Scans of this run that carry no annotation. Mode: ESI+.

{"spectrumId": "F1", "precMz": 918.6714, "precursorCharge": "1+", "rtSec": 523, "x": [311.294, 918.671, 89.060, 133.086, 177.112, 901.645, 87.045, 355.320, 443.372, 221.138, 131.070], "intensity": [1000, 219, 166, 148, 51, 51, 25, 19, 17, 11, 11]}

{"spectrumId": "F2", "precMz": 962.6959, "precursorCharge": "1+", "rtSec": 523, "x": [311.294, 962.699, 89.060, 133.086, 945.672, 177.112, 173.153, 87.044, 117.091, 355.320, 115.112, 443.373, 131.070, 231.195], "intensity": [1000, 295, 181, 151, 70, 56, 50, 32, 31, 28, 22, 20, 14, 12]}

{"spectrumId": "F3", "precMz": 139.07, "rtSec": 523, "x": [98.048, 139.074, 122.071, 98.072, 97.076, 97.065, 116.972, 112.087, 122.079, 113.964, 96.081, 81.045], "intensity": [1000, 122, 45, 32, 16, 16, 15, 14, 13, 11, 11, 11]}

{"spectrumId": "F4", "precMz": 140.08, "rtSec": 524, "x": [98.072, 140.082, 99.056, 122.071, 116.972, 123.056, 123.092, 97.076, 98.048, 81.045, 99.092, 83.025, 82.066], "intensity": [1000, 991, 910, 539, 82, 45, 43, 35, 28, 28, 27, 26, 24]}

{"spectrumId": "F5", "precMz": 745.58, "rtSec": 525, "x": [312.297, 313.300, 311.294, 745.575, 314.303, 728.549, 89.060, 133.086, 134.089, 177.112, 90.063, 135.090, 178.116, 179.117], "intensity": [1000, 634, 572, 329, 249, 223, 190, 132, 62, 51, 46, 28, 25, 23]}

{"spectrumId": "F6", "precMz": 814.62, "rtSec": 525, "x": [311.294, 312.297, 814.623, 89.060, 133.086, 177.112, 769.566, 313.301, 87.044, 355.321, 134.089, 443.371, 221.138, 131.070], "intensity": [1000, 504, 367, 188, 164, 64, 25, 24, 19, 18, 17, 14, 13, 11]}

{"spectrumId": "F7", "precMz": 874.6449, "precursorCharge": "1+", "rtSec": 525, "x": [311.294, 874.645, 89.060, 133.086, 857.619, 177.112, 355.321, 87.045, 443.372, 221.138], "intensity": [1000, 221, 146, 135, 58, 56, 21, 19, 18, 11]}

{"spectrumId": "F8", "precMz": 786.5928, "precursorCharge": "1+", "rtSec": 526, "x": [311.294, 786.593, 89.060, 133.086, 769.566, 177.112, 443.373, 355.320, 87.044], "intensity": [1000, 192, 123, 105, 71, 38, 16, 16, 11]}

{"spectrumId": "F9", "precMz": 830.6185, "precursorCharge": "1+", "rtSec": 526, "x": [311.294, 830.619, 89.060, 133.086, 813.592, 177.112, 355.320, 443.373, 87.044, 221.138], "intensity": [1000, 228, 135, 132, 72, 43, 21, 18, 16, 12]}

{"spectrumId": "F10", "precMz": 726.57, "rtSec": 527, "x": [311.294, 312.297, 726.572, 89.060, 133.086, 177.112, 681.515, 87.045, 313.299, 134.089, 355.320, 90.063, 221.138, 117.091], "intensity": [1000, 482, 436, 143, 132, 51, 42, 20, 20, 14, 13, 12, 12, 11]}

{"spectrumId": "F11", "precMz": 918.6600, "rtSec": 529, "x": [311.294, 918.672, 89.060, 133.086, 177.112, 901.644, 87.045, 355.319, 443.374, 117.091, 221.137, 131.070], "intensity": [1000, 274, 175, 165, 59, 53, 38, 21, 18, 16, 12, 11]}

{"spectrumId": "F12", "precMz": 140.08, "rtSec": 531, "x": [98.072, 140.082, 99.056, 122.071, 123.092, 116.972, 123.055, 99.092, 97.077, 81.045, 98.048, 83.024, 82.066, 81.021], "intensity": [1000, 966, 842, 515, 47, 44, 41, 40, 38, 35, 25, 23, 13, 13]}

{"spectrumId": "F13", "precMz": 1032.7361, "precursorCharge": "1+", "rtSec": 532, "x": [227.200, 199.169, 1032.740, 255.231, 171.138, 89.060, 133.086, 271.226, 243.196, 117.091, 331.248, 1015.714, 177.112, 95.086], "intensity": [1000, 982, 747, 416, 391, 64, 41, 27, 26, 24, 23, 16, 16, 16]}

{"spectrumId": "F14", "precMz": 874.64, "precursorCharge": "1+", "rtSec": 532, "x": [311.294, 874.645, 89.060, 133.086, 857.618, 177.112, 87.045, 443.372, 355.319, 131.070, 312.297, 221.139, 117.091], "intensity": [1000, 306, 145, 140, 72, 53, 32, 24, 20, 15, 14, 12, 12]}

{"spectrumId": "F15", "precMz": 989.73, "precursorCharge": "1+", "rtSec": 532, "x": [199.169, 227.200, 989.717, 228.204, 200.173, 171.138, 255.232, 256.235, 89.060, 172.141, 133.086, 243.195, 271.227, 331.247], "intensity": [1000, 950, 812, 318, 301, 164, 139, 58, 53, 37, 37, 32, 18, 18]}

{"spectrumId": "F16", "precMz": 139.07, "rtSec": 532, "x": [98.048, 139.074, 122.072, 98.072, 97.064, 97.076, 99.043, 112.087, 81.045, 99.056, 112.051], "intensity": [1000, 123, 65, 37, 32, 29, 25, 22, 18, 11, 10]}

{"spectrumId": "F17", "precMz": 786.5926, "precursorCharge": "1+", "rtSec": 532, "x": [311.294, 786.595, 89.060, 133.086, 769.567, 177.112, 355.320, 443.371, 87.044, 358.282], "intensity": [1000, 210, 120, 109, 81, 44, 16, 15, 13, 11]}

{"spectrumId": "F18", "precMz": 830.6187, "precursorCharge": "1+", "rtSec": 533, "x": [311.294, 830.618, 89.060, 133.086, 813.592, 177.112, 87.045, 443.372, 355.321, 221.138], "intensity": [1000, 221, 130, 126, 66, 46, 22, 17, 16, 11]}

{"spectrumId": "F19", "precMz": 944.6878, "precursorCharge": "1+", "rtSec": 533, "x": [199.169, 227.200, 944.687, 171.138, 255.232, 243.195, 89.060, 271.226, 133.086, 331.248, 359.278, 117.091, 927.662], "intensity": [1000, 996, 618, 44, 44, 30, 27, 25, 24, 20, 15, 12, 11]}

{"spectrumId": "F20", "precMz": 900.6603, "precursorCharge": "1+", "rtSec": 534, "x": [227.200, 199.169, 900.660, 255.231, 171.137, 243.195, 271.226, 89.060, 133.086, 331.247, 359.279, 337.310], "intensity": [1000, 991, 579, 26, 24, 23, 23, 23, 20, 16, 12, 12]}

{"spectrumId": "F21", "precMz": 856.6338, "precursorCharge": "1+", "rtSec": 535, "x": [227.200, 199.169, 856.635, 337.309, 243.195, 89.060, 133.086, 271.226, 331.248, 255.232, 359.278, 171.138, 95.086, 117.091], "intensity": [1000, 996, 604, 36, 22, 21, 17, 16, 16, 14, 13, 11, 10, 10]}

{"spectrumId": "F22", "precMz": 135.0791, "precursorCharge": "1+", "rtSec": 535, "x": [135.079, 93.045, 94.053, 84.032, 95.061, 107.086, 83.025, 107.049, 82.053, 108.069, 81.045, 108.056], "intensity": [1000, 929, 809, 109, 36, 34, 27, 16, 15, 13, 12, 11]}

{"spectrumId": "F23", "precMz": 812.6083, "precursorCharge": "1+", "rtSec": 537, "x": [199.169, 227.200, 812.608, 255.231, 171.138, 337.309, 271.226, 243.195, 331.248, 133.086, 359.279, 89.060], "intensity": [1000, 993, 553, 73, 66, 45, 18, 18, 15, 15, 13, 13]}

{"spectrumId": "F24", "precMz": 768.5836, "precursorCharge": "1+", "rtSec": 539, "x": [227.200, 199.169, 768.582, 337.309, 171.138, 255.231, 357.279, 358.282, 133.086, 89.060, 243.195, 271.227, 331.248, 751.550], "intensity": [1000, 972, 575, 95, 41, 40, 20, 19, 18, 18, 15, 14, 10, 10]}

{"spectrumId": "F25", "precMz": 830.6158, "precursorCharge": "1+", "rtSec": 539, "x": [311.294, 830.620, 89.060, 133.086, 813.593, 177.112, 87.045, 103.039, 355.321, 443.373, 117.091, 221.138], "intensity": [1000, 249, 156, 146, 69, 51, 35, 24, 20, 19, 18, 13]}

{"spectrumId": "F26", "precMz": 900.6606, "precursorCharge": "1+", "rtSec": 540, "x": [900.660, 199.169, 227.200, 171.138, 255.232, 143.107, 283.263, 89.060, 337.310, 133.086, 243.195, 299.257, 303.216, 215.164], "intensity": [1000, 876, 871, 803, 794, 75, 72, 48, 48, 39, 23, 21, 20, 18]}

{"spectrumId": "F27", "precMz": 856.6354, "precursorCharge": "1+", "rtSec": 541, "x": [856.635, 199.169, 227.200, 171.138, 255.231, 283.263, 143.107, 89.060, 337.308, 133.086, 215.164, 271.227, 243.195, 117.091], "intensity": [1000, 803, 798, 732, 710, 55, 45, 34, 30, 26, 21, 21, 21, 15]}

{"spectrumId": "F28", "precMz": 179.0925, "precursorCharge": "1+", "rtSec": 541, "x": [137.082, 179.093, 97.040, 95.061, 138.066, 120.056, 138.102, 161.082, 162.102, 110.072, 96.056, 136.087, 111.092, 97.076], "intensity": [1000, 332, 164, 141, 39, 36, 35, 30, 25, 25, 19, 17, 14, 13]}

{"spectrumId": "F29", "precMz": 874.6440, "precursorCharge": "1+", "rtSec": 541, "x": [311.294, 874.645, 133.086, 89.060, 857.619, 177.112, 87.045, 117.091, 221.137, 355.321, 227.200, 443.371, 103.040], "intensity": [1000, 271, 185, 179, 58, 55, 39, 27, 16, 16, 14, 12, 11]}

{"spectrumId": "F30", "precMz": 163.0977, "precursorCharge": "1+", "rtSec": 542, "x": [123.079, 163.098, 82.053, 122.071, 81.045, 140.082, 136.087, 98.072, 95.061, 146.071, 121.076, 97.077, 96.069, 121.064], "intensity": [1000, 791, 707, 662, 556, 146, 101, 78, 65, 20, 19, 15, 13, 11]}

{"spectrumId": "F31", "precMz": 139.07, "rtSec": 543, "x": [98.048, 139.074, 122.071, 97.076, 98.072, 99.043, 81.045, 97.064, 96.081, 122.097, 112.087, 122.079, 111.092, 112.051], "intensity": [1000, 128, 107, 54, 42, 37, 27, 27, 25, 24, 21, 15, 11, 11]}

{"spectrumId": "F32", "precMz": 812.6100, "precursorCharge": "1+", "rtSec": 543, "x": [812.608, 227.200, 199.169, 255.231, 171.138, 117.055, 283.262, 143.107, 117.091, 89.060, 337.310, 133.086, 175.096, 118.058], "intensity": [1000, 956, 932, 775, 773, 132, 106, 90, 53, 43, 37, 35, 18, 18]}

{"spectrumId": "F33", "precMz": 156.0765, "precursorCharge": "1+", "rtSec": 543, "x": [98.048, 139.074, 110.072, 114.067, 156.077, 98.097, 138.066, 139.123, 97.076, 112.087, 111.092, 115.051, 123.080, 85.040], "intensity": [1000, 996, 363, 144, 54, 47, 35, 33, 31, 28, 15, 14, 13, 11]}

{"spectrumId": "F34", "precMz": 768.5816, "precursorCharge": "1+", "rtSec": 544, "x": [199.169, 768.582, 227.200, 255.231, 171.138, 143.107, 283.263, 89.060, 337.309, 133.086, 117.091, 271.227, 357.278, 243.196], "intensity": [1000, 992, 940, 751, 721, 76, 69, 36, 35, 33, 20, 17, 14, 14]}

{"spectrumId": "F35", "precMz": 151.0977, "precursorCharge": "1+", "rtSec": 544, "x": [151.098, 111.079, 110.072, 124.087, 134.071, 109.076, 83.061, 84.056, 93.045, 89.060, 82.066, 95.061, 107.061, 86.035], "intensity": [1000, 745, 485, 134, 102, 84, 56, 53, 27, 22, 21, 20, 18, 18]}

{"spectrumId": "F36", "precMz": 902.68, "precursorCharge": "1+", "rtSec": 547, "x": [339.325, 902.676, 89.060, 133.086, 885.647, 177.112, 87.045, 383.350, 471.406, 117.091, 221.138, 131.069], "intensity": [1000, 271, 170, 143, 64, 62, 32, 20, 17, 16, 15, 12]}

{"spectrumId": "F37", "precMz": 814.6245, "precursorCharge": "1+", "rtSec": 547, "x": [339.325, 814.623, 133.086, 89.060, 797.598, 177.112, 383.351, 87.045, 471.403, 221.138], "intensity": [1000, 252, 130, 127, 80, 47, 15, 14, 12, 10]}

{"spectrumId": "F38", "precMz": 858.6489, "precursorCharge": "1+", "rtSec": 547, "x": [339.325, 858.650, 89.060, 133.086, 841.623, 177.112, 383.350, 471.403, 87.044, 221.138], "intensity": [1000, 239, 145, 125, 64, 48, 18, 17, 15, 13]}

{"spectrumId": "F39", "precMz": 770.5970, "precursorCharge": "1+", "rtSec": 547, "x": [339.325, 770.597, 89.060, 133.086, 753.571, 177.112, 311.294, 383.350, 87.045, 471.404], "intensity": [1000, 201, 113, 104, 65, 36, 23, 14, 13, 12]}

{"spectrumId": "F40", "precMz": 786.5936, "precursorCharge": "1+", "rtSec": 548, "x": [311.294, 786.592, 89.060, 133.086, 769.571, 177.112, 117.091, 355.320, 443.371, 87.044], "intensity": [1000, 187, 137, 115, 61, 52, 26, 21, 17, 17]}

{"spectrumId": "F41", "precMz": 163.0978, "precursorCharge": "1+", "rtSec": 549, "x": [123.079, 82.053, 163.098, 122.071, 81.045, 140.082, 136.087, 95.061, 146.071, 98.072, 121.076, 97.076, 120.056, 109.076], "intensity": [1000, 772, 771, 563, 520, 193, 116, 58, 58, 43, 28, 22, 17, 13]}

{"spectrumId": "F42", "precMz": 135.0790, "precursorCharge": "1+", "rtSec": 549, "x": [135.079, 93.045, 94.053, 84.032, 95.061, 83.025, 81.045, 108.069, 107.085, 82.053, 108.056], "intensity": [1000, 978, 856, 100, 41, 30, 16, 15, 15, 15, 15]}

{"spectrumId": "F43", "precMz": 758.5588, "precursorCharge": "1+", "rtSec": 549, "x": [283.263, 758.560, 89.060, 133.086, 741.537, 177.111, 117.091, 415.341, 115.075, 87.045, 175.133, 233.173, 221.138], "intensity": [1000, 231, 140, 119, 76, 46, 43, 29, 29, 25, 14, 11, 11]}

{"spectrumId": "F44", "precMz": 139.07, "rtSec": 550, "x": [98.048, 122.071, 98.072, 97.076, 99.043, 97.064, 81.045, 112.087, 122.097, 112.051, 96.081], "intensity": [1000, 107, 38, 33, 30, 30, 24, 24, 18, 18, 10]}

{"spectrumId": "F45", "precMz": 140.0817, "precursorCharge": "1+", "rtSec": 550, "x": [140.082, 98.072, 99.056, 122.071, 116.972, 123.092, 99.092, 97.077, 123.055, 100.064, 98.048, 81.021, 112.087, 82.066], "intensity": [1000, 841, 791, 427, 100, 96, 50, 47, 38, 36, 30, 29, 24, 22]}

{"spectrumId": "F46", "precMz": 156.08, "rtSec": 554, "x": [98.048, 139.074, 110.072, 114.066, 156.077, 139.123, 98.097, 138.066, 97.076, 123.079, 111.092, 141.054, 112.087], "intensity": [1000, 903, 366, 129, 69, 37, 35, 32, 31, 28, 28, 11, 10]}

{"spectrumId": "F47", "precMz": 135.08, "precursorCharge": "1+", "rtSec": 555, "x": [135.079, 93.045, 94.053, 84.032, 95.061, 83.025, 82.053, 107.086, 108.069, 81.045], "intensity": [1000, 940, 789, 88, 35, 29, 25, 21, 11, 11]}

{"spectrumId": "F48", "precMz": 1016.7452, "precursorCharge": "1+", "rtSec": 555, "x": [227.200, 1016.744, 171.138, 283.263, 199.169, 255.232, 271.226, 133.085, 89.060, 359.280, 117.090], "intensity": [1000, 414, 134, 124, 62, 61, 27, 21, 18, 17, 11]}

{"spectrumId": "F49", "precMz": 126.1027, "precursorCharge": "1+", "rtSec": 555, "x": [126.103, 109.076, 85.077, 86.084, 82.066, 84.081, 83.061, 99.092, 84.056, 96.081, 97.076, 85.040, 111.056, 112.063], "intensity": [1000, 538, 455, 264, 96, 59, 49, 48, 45, 44, 27, 26, 25, 18]}

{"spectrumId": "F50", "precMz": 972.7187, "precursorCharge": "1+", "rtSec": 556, "x": [227.200, 972.719, 283.263, 171.138, 199.169, 255.232, 271.226, 133.086, 359.280, 89.060], "intensity": [1000, 396, 131, 118, 68, 68, 24, 15, 15, 15]}

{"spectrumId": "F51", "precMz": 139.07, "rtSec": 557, "x": [98.048, 122.072, 97.076, 99.043, 98.072, 97.064, 122.097, 112.087, 112.051, 116.972, 81.045, 122.080, 96.081, 95.061], "intensity": [1000, 115, 38, 37, 36, 31, 26, 23, 21, 20, 18, 18, 11, 11]}

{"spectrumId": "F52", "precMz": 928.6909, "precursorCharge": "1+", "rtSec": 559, "x": [227.200, 928.693, 283.263, 171.138, 199.169, 255.232, 271.227, 89.060, 359.279], "intensity": [1000, 393, 128, 115, 66, 66, 20, 15, 13]}

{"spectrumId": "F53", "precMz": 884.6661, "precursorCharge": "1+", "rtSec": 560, "x": [227.200, 884.666, 171.138, 283.263, 199.169, 255.231, 271.226, 359.279, 133.086], "intensity": [1000, 414, 123, 118, 67, 66, 20, 12, 12]}

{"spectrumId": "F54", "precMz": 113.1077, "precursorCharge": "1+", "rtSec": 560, "x": [83.061, 96.081, 113.107, 95.061, 90.001, 81.058, 79.055, 86.060, 96.045, 99.006, 94.066, 85.077, 86.080], "intensity": [1000, 939, 640, 77, 45, 38, 36, 34, 31, 27, 26, 12, 11]}

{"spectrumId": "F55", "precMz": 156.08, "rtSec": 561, "x": [98.048, 139.074, 110.072, 114.066, 156.077, 98.097, 139.123, 97.076, 111.092, 123.079, 115.050, 85.040, 85.077, 113.108], "intensity": [1000, 975, 415, 154, 74, 46, 43, 41, 40, 28, 16, 15, 15, 15]}

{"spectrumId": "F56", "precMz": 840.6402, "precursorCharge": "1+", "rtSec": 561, "x": [227.200, 840.639, 283.263, 171.138, 199.169, 255.231, 271.227, 359.279], "intensity": [1000, 406, 126, 120, 67, 66, 18, 13]}

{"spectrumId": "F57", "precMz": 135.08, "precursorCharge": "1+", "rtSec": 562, "x": [93.045, 135.079, 94.053, 84.032, 95.061, 83.025, 107.049, 108.068, 82.053, 81.045, 108.056], "intensity": [1000, 963, 873, 117, 41, 27, 27, 24, 22, 20, 17]}

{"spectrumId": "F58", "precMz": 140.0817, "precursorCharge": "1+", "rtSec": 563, "x": [140.082, 98.072, 99.056, 122.071, 116.972, 123.092, 97.076, 99.092, 123.055, 100.064, 111.092, 81.045, 81.022, 82.066], "intensity": [1000, 982, 892, 467, 137, 96, 61, 54, 53, 43, 32, 31, 29, 26]}

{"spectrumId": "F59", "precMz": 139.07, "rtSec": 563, "x": [98.048, 139.074, 122.071, 97.076, 98.072, 97.064, 99.043, 122.096, 112.087, 96.081, 112.051, 98.097, 98.080, 81.045], "intensity": [1000, 120, 97, 38, 38, 31, 30, 27, 24, 21, 20, 16, 15, 15]}

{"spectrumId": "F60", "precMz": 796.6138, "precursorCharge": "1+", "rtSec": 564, "x": [227.200, 796.614, 283.263, 171.138, 255.232, 199.169, 87.045, 89.060, 271.227, 117.091], "intensity": [1000, 381, 135, 127, 64, 63, 27, 11, 11, 11]}

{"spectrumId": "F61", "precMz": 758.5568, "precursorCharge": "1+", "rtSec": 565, "x": [283.263, 758.552, 89.060, 133.086, 741.537, 177.112, 117.091, 87.045, 101.060, 173.154, 415.340, 227.200], "intensity": [1000, 504, 155, 118, 71, 43, 34, 33, 24, 11, 11, 11]}

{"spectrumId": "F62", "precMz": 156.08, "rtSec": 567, "x": [98.048, 139.074, 110.072, 114.066, 156.077, 139.123, 98.097, 97.076, 111.092, 138.067, 115.051, 141.054, 123.079, 85.077], "intensity": [1000, 975, 358, 113, 55, 50, 49, 43, 28, 26, 25, 14, 13, 12]}

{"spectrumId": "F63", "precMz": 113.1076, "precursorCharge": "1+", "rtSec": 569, "x": [96.081, 83.061, 113.107, 95.061, 90.001, 85.077, 79.055, 86.061, 81.058, 86.080, 99.006, 82.066, 84.081, 96.045], "intensity": [1000, 902, 666, 68, 58, 36, 36, 29, 28, 22, 21, 21, 20, 14]}

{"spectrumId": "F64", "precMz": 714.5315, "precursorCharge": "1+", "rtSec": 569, "x": [283.263, 714.533, 133.086, 89.060, 697.510, 117.091, 177.112, 115.076, 233.174, 87.045, 175.133, 327.290, 157.122], "intensity": [1000, 234, 112, 88, 88, 33, 31, 25, 15, 14, 13, 11, 10]}

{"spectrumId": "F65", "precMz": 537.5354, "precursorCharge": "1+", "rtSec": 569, "x": [282.279, 537.535, 281.295, 299.305, 312.297, 255.233, 338.668], "intensity": [1000, 819, 573, 552, 14, 14, 11]}

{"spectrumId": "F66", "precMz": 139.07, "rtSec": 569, "x": [98.048, 139.074, 122.071, 97.077, 99.043, 98.072, 112.051, 122.097, 97.064, 81.045, 96.081, 122.080, 98.097, 111.092], "intensity": [1000, 117, 98, 51, 43, 39, 30, 28, 27, 21, 20, 18, 18, 17]}

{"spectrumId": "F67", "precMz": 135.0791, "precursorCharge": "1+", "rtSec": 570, "x": [135.079, 93.045, 94.053, 84.032, 83.025, 95.061, 108.069, 107.086, 82.053, 81.045], "intensity": [1000, 969, 806, 94, 37, 34, 20, 18, 18, 10]}

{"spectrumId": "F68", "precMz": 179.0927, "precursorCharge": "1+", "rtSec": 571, "x": [137.082, 179.093, 97.040, 95.061, 138.102, 162.102, 138.066, 161.082, 120.056, 110.072, 136.087, 96.056, 111.092, 97.076], "intensity": [1000, 326, 139, 135, 43, 31, 31, 30, 30, 25, 21, 17, 16, 12]}

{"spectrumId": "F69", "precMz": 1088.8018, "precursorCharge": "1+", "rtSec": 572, "x": [227.200, 255.231, 1088.801, 89.060, 283.262, 199.168, 133.086, 299.258, 271.226, 117.091, 387.311, 87.044], "intensity": [1000, 1000, 454, 34, 31, 28, 25, 25, 21, 21, 17, 13]}

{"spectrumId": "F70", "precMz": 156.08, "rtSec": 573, "x": [139.074, 98.048, 110.071, 114.066, 156.077, 139.123, 98.097, 138.066, 97.076, 115.050, 123.079], "intensity": [1000, 989, 385, 139, 65, 52, 42, 33, 32, 22, 21]}

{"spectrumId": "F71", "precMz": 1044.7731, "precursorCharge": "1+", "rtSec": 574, "x": [255.231, 227.200, 1044.775, 89.060, 271.227, 299.257, 359.278, 133.086, 283.263, 199.169, 387.312, 117.091], "intensity": [1000, 991, 501, 31, 24, 23, 22, 18, 15, 14, 13, 12]}

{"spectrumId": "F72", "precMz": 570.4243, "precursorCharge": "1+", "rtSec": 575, "x": [227.200, 553.393, 570.418, 89.060, 133.086, 177.112, 117.091, 131.070, 115.076, 482.150, 87.045], "intensity": [1000, 108, 107, 87, 81, 37, 33, 21, 17, 14, 11]}

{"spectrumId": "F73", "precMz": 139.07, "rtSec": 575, "x": [98.048, 139.074, 122.072, 97.076, 98.072, 99.043, 112.051, 112.087, 122.097, 122.080, 96.081, 97.064, 96.056, 98.080], "intensity": [1000, 120, 119, 60, 45, 34, 26, 26, 25, 22, 20, 19, 18, 18]}

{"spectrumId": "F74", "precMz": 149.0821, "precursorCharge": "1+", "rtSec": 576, "x": [108.068, 149.082, 122.071, 107.061, 121.029, 140.082, 81.045, 85.040, 83.061, 132.056, 95.061], "intensity": [1000, 698, 334, 106, 79, 65, 59, 55, 16, 16, 14]}

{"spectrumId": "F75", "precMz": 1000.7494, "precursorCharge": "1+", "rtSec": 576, "x": [227.200, 255.232, 1000.749, 199.169, 89.060, 283.263, 271.227, 133.086, 387.310, 299.258, 117.091, 359.277], "intensity": [1000, 982, 575, 32, 26, 26, 20, 18, 17, 16, 13, 12]}

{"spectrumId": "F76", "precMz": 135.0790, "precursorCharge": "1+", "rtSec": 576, "x": [135.079, 93.045, 94.053, 84.032, 82.053, 95.061, 108.069, 83.025, 107.086, 108.056, 120.056], "intensity": [1000, 993, 828, 92, 34, 24, 21, 21, 13, 12, 10]}

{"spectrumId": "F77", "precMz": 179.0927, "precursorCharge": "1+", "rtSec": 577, "x": [137.082, 179.093, 97.040, 95.061, 162.102, 138.102, 120.056, 138.066, 110.072, 161.082, 111.092, 96.056, 136.087, 97.076], "intensity": [1000, 312, 137, 129, 35, 34, 33, 33, 23, 22, 19, 18, 17, 13]}

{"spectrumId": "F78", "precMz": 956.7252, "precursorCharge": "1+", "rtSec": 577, "x": [255.231, 227.200, 956.723, 89.060, 271.227, 133.086, 359.279, 299.257, 387.310, 95.086, 199.169, 283.264], "intensity": [1000, 959, 587, 22, 19, 19, 17, 16, 12, 11, 11, 10]}

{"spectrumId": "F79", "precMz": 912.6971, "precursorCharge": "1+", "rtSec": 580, "x": [227.200, 255.232, 912.697, 271.227, 299.257, 199.169, 89.060, 359.279, 283.264, 133.086, 387.311], "intensity": [1000, 971, 558, 21, 18, 15, 15, 14, 14, 13, 12]}

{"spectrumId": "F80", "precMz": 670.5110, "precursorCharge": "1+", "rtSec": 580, "x": [283.263, 670.510, 133.086, 89.060, 653.478, 177.112, 117.092, 87.044], "intensity": [1000, 143, 107, 106, 81, 34, 17, 12]}

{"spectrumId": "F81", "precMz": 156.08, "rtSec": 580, "x": [98.048, 139.074, 110.072, 114.066, 156.077, 97.076, 98.097, 139.123, 111.092, 138.066, 85.040, 115.050, 141.053, 123.079], "intensity": [1000, 943, 445, 149, 54, 48, 47, 41, 39, 25, 14, 14, 13, 13]}

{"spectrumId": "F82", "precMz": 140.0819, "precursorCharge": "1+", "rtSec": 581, "x": [140.082, 98.072, 99.056, 122.071, 116.972, 123.092, 97.076, 100.064, 99.092, 123.056, 82.066, 81.022, 111.092, 98.048], "intensity": [1000, 984, 870, 494, 148, 109, 67, 58, 55, 49, 44, 37, 30, 21]}

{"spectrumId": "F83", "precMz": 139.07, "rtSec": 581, "x": [98.048, 122.072, 139.074, 97.077, 98.072, 99.043, 122.097, 122.080, 97.064, 112.087, 98.097, 81.045, 111.092, 96.081], "intensity": [1000, 130, 112, 41, 33, 25, 23, 22, 20, 20, 20, 15, 15, 15]}

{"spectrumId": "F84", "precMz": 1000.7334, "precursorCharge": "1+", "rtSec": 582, "x": [227.200, 255.232, 171.138, 311.294, 283.263, 199.169, 89.060, 393.375, 133.086, 271.228, 85.102, 117.091, 635.740, 355.324], "intensity": [1000, 908, 410, 378, 144, 140, 64, 53, 26, 23, 13, 13, 13, 12]}

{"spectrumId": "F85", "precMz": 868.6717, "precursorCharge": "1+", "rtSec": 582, "x": [255.231, 227.200, 868.671, 101.060, 199.169, 283.262, 89.060, 271.226, 299.256, 117.091, 387.312, 133.086, 359.279], "intensity": [1000, 976, 572, 20, 18, 17, 15, 15, 14, 14, 12, 11, 10]}

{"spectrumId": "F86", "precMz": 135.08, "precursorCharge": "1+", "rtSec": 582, "x": [135.079, 93.045, 94.053, 84.032, 95.061, 82.053, 83.025, 107.086, 81.045, 108.069, 93.070], "intensity": [1000, 923, 799, 105, 35, 30, 22, 20, 13, 12, 9]}

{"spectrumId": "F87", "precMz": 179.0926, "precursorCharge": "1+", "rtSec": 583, "x": [137.082, 179.093, 97.040, 95.061, 162.103, 138.066, 120.056, 138.102, 161.082, 110.072, 96.056, 136.087, 111.092, 97.076], "intensity": [1000, 323, 136, 135, 36, 36, 30, 30, 28, 25, 23, 18, 16, 14]}

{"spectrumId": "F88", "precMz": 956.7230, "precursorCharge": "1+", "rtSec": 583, "x": [255.231, 227.200, 956.723, 311.294, 171.138, 199.169, 283.263, 393.371, 133.086, 89.060, 271.228, 117.091, 299.259], "intensity": [1000, 982, 956, 348, 345, 191, 162, 83, 39, 34, 15, 13, 12]}

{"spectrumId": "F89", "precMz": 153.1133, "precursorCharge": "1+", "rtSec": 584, "x": [112.087, 153.113, 136.087, 111.092, 95.061, 111.080, 110.072, 85.077, 109.076, 126.103, 111.067, 112.051, 89.003, 135.080], "intensity": [1000, 418, 273, 222, 151, 106, 91, 66, 31, 19, 15, 13, 12, 11]}

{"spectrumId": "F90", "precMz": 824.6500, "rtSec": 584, "x": [227.200, 255.232, 824.645, 87.045, 117.091, 393.372, 283.263, 199.169, 203.128, 233.175, 133.086, 271.227, 89.060, 299.258], "intensity": [1000, 977, 571, 135, 33, 23, 20, 19, 16, 14, 13, 12, 12, 11]}

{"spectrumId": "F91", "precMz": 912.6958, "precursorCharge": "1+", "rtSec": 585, "x": [912.697, 227.200, 255.231, 311.294, 171.138, 199.169, 283.263, 393.372, 89.060, 133.086], "intensity": [1000, 917, 894, 362, 350, 153, 151, 78, 40, 29]}

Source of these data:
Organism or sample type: Homo sapiens
MS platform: Q Exactive
Method: Q Exactive
Material: feces
Title: AMG SeedGrant
